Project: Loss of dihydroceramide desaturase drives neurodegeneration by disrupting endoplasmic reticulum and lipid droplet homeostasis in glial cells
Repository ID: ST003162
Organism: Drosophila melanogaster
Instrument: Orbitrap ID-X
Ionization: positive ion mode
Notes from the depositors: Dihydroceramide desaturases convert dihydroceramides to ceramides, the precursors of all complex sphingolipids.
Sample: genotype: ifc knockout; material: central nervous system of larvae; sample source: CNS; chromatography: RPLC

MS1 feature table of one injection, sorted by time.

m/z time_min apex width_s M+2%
984.720 3.69 6.1e4 2 -
1145.811 3.69 5.6e4 2 -
724.966 3.69 5.4e4 2 -
1138.703 3.69 5.2e4 3 -
462.845 3.69 5.2e4 2 -
933.738 3.69 4.7e4 3 -
552.885 3.69 3.9e4 2 -
421.235 3.73 2.0e5 3 8
426.322 3.73 1.7e5 4 89
414.321 3.73 1.4e5 3 -
586.452 3.73 1.1e5 8 -
630.479 3.73 8.8e4 7 -
472.337 3.73 8.2e4 2 -
277.216 3.73 7.8e4 7 -
442.353 3.73 7.5e4 3 -
590.427 3.73 4.1e4 8 -
373.295 3.73 4.0e4 3 -
441.332 3.73 4.9e4 4 -
355.284 3.74 2.4e5 6 -
427.316 3.74 6.3e4 4 -
524.298 3.75 7.8e4 6 -
810.686 3.76 8.8e4 2 -
625.774 3.76 4.2e4 13 -
412.342 3.78 2.5e5 6 -
382.295 3.78 1.8e5 6 14
361.235 3.78 1.5e5 5 -
339.253 3.78 8.3e4 5 -
440.373 3.78 7.0e4 5 -
330.337 3.79 6.0e4 8 -
640.393 3.80 2.4e5 9 -
427.265 3.81 4.5e4 8 -
542.426 3.82 1.1e5 12 -
363.220 3.84 5.4e4 4 -
543.430 3.84 3.9e4 12 -
406.855 3.85 8.4e4 3 -
498.400 3.88 1.4e5 12 -
526.431 3.91 4.5e4 13 -
454.374 3.96 1.3e5 13 -
418.353 3.96 1.1e5 6 -
355.284 3.97 5.0e4 6 -
482.405 4.00 7.3e4 13 -
810.557 4.02 3.9e4 8 -
438.379 4.07 1.2e5 13 -
410.348 4.07 8.6e4 13 -
969.849 4.08 5.2e4 210 -
766.531 4.09 5.6e4 7 13
400.342 4.12 1.0e5 8 -
355.284 4.15 1.5e5 5 -
225.207 4.15 1.5e5 12 -
394.353 4.15 1.3e5 11 -
253.239 4.15 6.9e4 11 -
722.505 4.17 7.8e4 7 16
402.358 4.17 4.1e4 7 -
678.479 4.24 9.5e4 8 14
592.327 4.26 5.7e4 5 -
634.453 4.30 1.3e5 7 -
372.347 4.30 4.2e4 7 -
635.456 4.32 4.4e4 7 -
496.340 4.33 1.6e5 6 5
522.355 4.37 5.9e4 6 -
590.426 4.38 1.4e5 7 7
850.542 4.38 7.7e4 6 15
448.291 4.38 8.9e4 7 -
425.775 4.38 4.8e4 6 -
546.400 4.47 1.3e5 7 7
328.321 4.47 5.0e4 7 -
574.432 4.48 3.9e4 7 -
426.358 4.50 1.3e5 8 5
530.405 4.54 6.7e4 7 13
600.468 4.54 4.8e4 31 -
502.374 4.56 1.1e5 7 5
556.442 4.60 7.4e4 26 -
452.395 4.60 6.3e4 31 -
424.363 4.61 5.8e4 32 -
480.309 4.62 1.1e5 6 -
486.379 4.64 6.2e4 10 -
458.348 4.65 4.5e4 12 -
522.355 4.71 1.3e5 6 -
512.416 4.74 7.4e4 31 -
468.390 4.80 7.6e4 31 -
496.421 4.81 4.2e4 32 -
377.236 4.86 1.7e5 6 5
464.341 4.86 4.6e4 6 -
602.351 4.90 2.1e5 7 10
574.320 4.90 6.3e4 7 -
658.413 4.90 4.8e4 7 -
644.398 4.92 1.5e5 7 9
557.293 4.92 4.2e4 6 -
630.382 4.93 5.1e4 7 -
408.368 4.94 6.9e4 32 -
480.309 4.96 2.3e5 6 4
360.363 4.96 1.4e5 7 -
658.510 5.01 5.0e4 27 -
614.484 5.06 8.7e4 25 -
570.458 5.09 1.2e5 26 -
520.355 5.14 1.4e5 7 -
492.324 5.14 7.4e4 6 -
518.340 5.14 5.5e4 6 -
475.297 5.14 1.3e5 6 -
562.402 5.14 8.7e4 6 10
576.418 5.14 6.5e4 5 -
526.314 5.14 5.6e4 6 -
600.468 5.14 4.8e4 7 -
526.431 5.17 1.5e5 27 -
412.379 5.19 1.9e5 6 -
571.461 5.19 3.9e4 25 -
413.382 5.22 5.2e4 6 -
527.435 5.22 5.0e4 25 -
994.577 5.22 3.9e4 3 -
556.442 5.24 5.8e4 7 -
482.405 5.29 1.6e5 26 -
510.437 5.29 8.3e4 24 -
554.463 5.29 4.5e4 24 -
286.310 5.29 4.4e4 15 -
512.416 5.34 5.9e4 7 -
466.410 5.36 1.4e5 27 -
438.379 5.43 1.3e5 27 -
468.390 5.43 5.9e4 7 -
377.326 5.43 5.6e4 24 -
994.577 5.45 4.2e4 2 -
422.384 5.47 1.5e5 25 -
394.353 5.47 5.1e4 26 -
467.414 5.47 3.9e4 24 -
452.395 5.52 4.4e4 9 -
378.358 5.59 5.3e4 27 -
360.375 5.60 6.3e4 8 -
336.326 5.60 6.1e4 6 -
462.379 5.62 2.2e5 6 4
408.368 5.62 5.5e4 7 -
427.321 5.73 8.8e4 8 -
253.239 5.77 5.2e4 10 -
623.349 5.79 6.1e4 6 -
225.207 5.83 8.7e4 16 -
352.321 5.88 1.1e5 8 -
782.484 5.90 9.1e4 17 -
521.657 5.91 4.9e4 16 -
781.982 5.93 9.6e4 16 -
314.342 5.96 5.0e4 10 -
508.189 5.97 7.8e4 6 18
299.062 5.97 5.3e4 6 -
463.131 5.98 1.1e5 6 17
371.101 5.98 8.0e4 6 -
382.368 5.98 5.5e4 8 -
445.120 5.99 4.5e4 6 -
548.301 6.02 1.8e5 8 9
574.317 6.02 1.1e5 6 -
589.327 6.03 4.3e4 8 -
428.374 6.09 6.6e4 9 -
400.379 6.24 4.5e4 8 -
650.439 6.28 7.1e4 12 -
1144.718 6.39 5.0e4 207 -
764.552 6.39 4.2e4 6 -
720.526 6.51 6.9e4 6 -
374.363 6.53 1.7e5 14 -
676.500 6.60 9.0e4 6 10
462.967 6.60 7.1e4 3 -
578.873 6.60 5.0e4 4 -
448.915 6.60 4.9e4 3 -
420.920 6.60 3.9e4 3 -
515.351 6.63 5.2e4 5 -
482.324 6.68 1.3e5 6 -
462.967 6.69 4.3e4 3 -
476.358 6.71 4.4e4 6 -
632.473 6.73 9.4e4 6 7
381.300 6.73 9.0e4 6 -
546.437 6.73 4.1e4 6 -
450.379 6.77 4.6e4 6 -
448.363 6.79 4.4e4 6 -
462.967 6.82 5.1e4 3 -
588.447 6.85 8.7e4 6 -
835.251 6.94 5.0e4 5 -
456.828 6.94 4.4e4 150 -
1318.660 6.94 1.5e5 3 42
752.441 6.94 1.0e5 5 13
1360.708 6.94 5.1e4 4 44
888.526 6.94 4.2e4 6 -
304.888 6.94 4.1e4 181 -
708.379 6.94 4.1e4 5 -
694.363 6.94 3.9e4 6 -
659.287 6.95 1.7e5 5 6
674.463 6.95 1.6e5 5 -
695.359 6.95 1.1e5 5 -
1290.630 6.95 5.5e4 3 38
1374.723 6.95 5.0e4 3 34
696.379 6.95 4.3e4 5 -
874.511 6.95 3.9e4 6 -
544.421 6.97 8.4e4 5 -
572.452 6.97 4.4e4 6 -
528.426 7.08 4.4e4 6 -
532.385 7.11 7.9e4 2 -
576.411 7.11 7.8e4 2 -
488.358 7.11 6.6e4 2 -
620.437 7.11 6.4e4 2 -
664.463 7.11 4.8e4 2 -
420.920 7.12 9.1e4 3 -
462.967 7.15 1.6e5 2 -
448.915 7.15 9.0e4 3 -
349.998 7.15 4.2e4 2 -
271.917 7.15 6.0e4 2 -
672.526 7.17 4.1e4 6 -
